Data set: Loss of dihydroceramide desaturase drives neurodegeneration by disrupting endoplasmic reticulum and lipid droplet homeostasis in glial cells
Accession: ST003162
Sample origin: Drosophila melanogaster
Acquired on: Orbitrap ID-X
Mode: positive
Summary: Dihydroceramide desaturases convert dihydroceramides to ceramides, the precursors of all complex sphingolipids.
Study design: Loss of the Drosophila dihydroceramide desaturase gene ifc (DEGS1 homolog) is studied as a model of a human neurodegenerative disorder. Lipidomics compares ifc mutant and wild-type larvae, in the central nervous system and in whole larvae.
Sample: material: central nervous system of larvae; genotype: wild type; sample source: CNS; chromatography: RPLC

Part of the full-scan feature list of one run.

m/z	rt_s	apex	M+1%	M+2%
377.326	333	8.3e4	-	-
424.363	333	5.0e4	-	-
467.414	333	4.8e4	-	-
287.158	333	4.5e4	-	-
336.326	335	8.9e4	22	-
408.368	336	5.4e4	24	-
339.289	336	5.1e4	21	-
399.310	337	6.1e4	22	-
1160.685	337	4.2e4	-	-
378.358	342	9.6e4	24	-
253.239	342	7.5e4	18	-
428.324	343	4.0e4	-	-
427.321	346	1.0e5	-	-
225.207	346	1.5e5	-	-
623.349	346	9.1e4	28	-
352.321	351	1.7e5	-	-
439.426	351	6.2e4	35	-
397.379	351	5.5e4	-	-
783.487	351	4.2e4	-	-
203.086	352	8.2e4	-	-
782.985	353	1.3e5	-	-
521.657	353	1.1e5	19	-
781.982	355	3.0e5	95	-
521.992	355	1.3e5	64	-
382.368	358	7.1e4	-	-
508.189	359	5.9e4	-	-
371.101	359	4.7e4	25	-
463.131	359	7.5e4	-	-
589.327	359	6.0e4	32	-
548.301	360	3.1e5	-	-
314.342	360	1.2e5	20	-
574.317	360	8.8e4	-	-
299.062	360	4.6e4	-	-
549.304	361	1.2e5	17	-
645.390	362	4.3e4	-	-
397.201	362	5.5e4	-	-
352.321	364	5.9e4	-	-
203.086	364	8.8e4	-	-
423.247	378	1.9e5	26	5
924.791	378	1.5e5	-	-
610.810	378	1.1e5	-	-
792.791	378	1.1e5	-	-
764.793	378	1.1e5	-	-
448.291	378	7.9e4	-	-
650.439	378	7.4e4	37	9
969.848	378	7.1e4	-	-
632.792	378	7.1e4	-	-
962.739	378	6.9e4	-	-
1122.736	378	6.8e4	-	-
808.578	378	6.7e4	41	-
808.757	378	6.2e4	-	-
1144.718	378	5.3e4	-	-
814.773	378	5.3e4	-	-
940.757	378	5.0e4	-	-
984.721	378	4.7e4	-	-
496.421	378	4.3e4	-	-
990.736	378	4.1e4	-	-
1166.700	378	4.1e4	-	-
764.552	385	7.6e4	46	12
492.390	385	6.9e4	30	-
464.358	385	5.0e4	30	-
374.363	389	1.7e5	23	-
210.134	389	1.0e5	-	-
720.526	390	1.0e5	44	11
676.500	396	1.3e5	40	7
515.351	396	8.9e4	33	-
482.324	399	2.0e5	-	-
608.392	399	1.6e5	38	6
483.328	401	4.1e4	-	-
381.300	402	9.6e4	23	-
253.239	404	6.2e4	-	-
632.473	404	1.1e5	37	9
225.207	406	1.3e5	12	-
616.478	410	4.2e4	46	-
588.447	411	1.0e5	37	8
603.793	415	7.2e4	-	-
1318.661	415	7.5e4	76	48
659.287	416	1.2e5	33	-
861.506	416	4.1e4	51	-
1290.629	416	4.1e4	65	-
695.358	417	9.8e4	40	40
752.441	417	9.6e4	45	11
835.251	417	4.4e4	32	-
674.463	417	2.0e5	48	10
203.086	418	1.0e5	22	-
544.421	418	8.5e4	34	-
271.917	418	5.6e4	-	-
282.906	418	5.0e4	-	-
408.893	418	4.9e4	-	-
694.779	418	4.9e4	-	-
757.774	418	4.3e4	-	-
427.829	418	4.3e4	-	-
572.452	419	5.1e4	-	-
528.426	424	4.6e4	33	-
500.395	425	4.3e4	-	-
203.085	427	9.0e4	-	-
541.367	432	5.3e4	43	-
476.395	432	4.7e4	32	-
354.337	440	9.1e4	21	-
399.395	441	5.1e4	24	-
